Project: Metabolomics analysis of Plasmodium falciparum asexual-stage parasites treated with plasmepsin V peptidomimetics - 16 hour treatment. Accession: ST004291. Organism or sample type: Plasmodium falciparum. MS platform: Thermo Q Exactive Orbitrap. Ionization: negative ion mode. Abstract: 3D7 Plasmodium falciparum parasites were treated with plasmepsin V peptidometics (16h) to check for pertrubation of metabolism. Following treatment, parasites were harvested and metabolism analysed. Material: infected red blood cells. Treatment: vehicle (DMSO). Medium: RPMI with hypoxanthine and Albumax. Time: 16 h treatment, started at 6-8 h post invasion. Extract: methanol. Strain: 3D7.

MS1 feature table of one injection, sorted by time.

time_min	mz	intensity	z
14.70	326.129	4.8e4	-
14.70	761.696	4.7e4	-
14.73	582.844	6.8e4	-
14.74	90.971	4.6e4	-
14.76	453.335	1.9e5	-
14.76	145.050	1.7e5	-
14.76	167.044	1.2e5	-
14.76	598.403	1.1e5	-
14.76	422.885	1.1e5	-
14.76	720.758	7.8e4	-
14.76	304.956	6.6e4	-
14.77	482.887	1.0e5	-
14.77	227.008	9.2e4	-
14.77	558.798	8.1e4	-
14.77	566.956	4.7e4	-
14.77	766.872	4.5e4	-
14.79	367.043	2.0e5	-
14.79	520.842	1.6e5	-
14.79	404.999	1.6e5	-
14.79	823.569	1.3e5	-
14.79	376.897	1.2e5	-
14.79	125.036	7.8e4	-
14.79	522.841	7.2e4	-
14.79	223.010	6.6e4	-
14.79	444.931	6.4e4	-
14.79	384.929	5.3e4	-
14.81	382.931	2.0e5	-
14.81	504.955	8.3e4	-
14.81	109.041	7.2e4	-
14.81	460.840	6.9e4	-
14.81	722.755	6.7e4	-
14.81	820.714	5.2e4	-
14.81	604.912	5.2e4	-
14.81	666.912	4.9e4	-
14.81	560.796	4.8e4	-
14.81	193.065	4.6e4	-
14.82	145.072	1.2e5	-
14.82	622.799	6.5e4	-
14.82	514.809	4.9e4	-
14.82	371.230	4.8e4	-
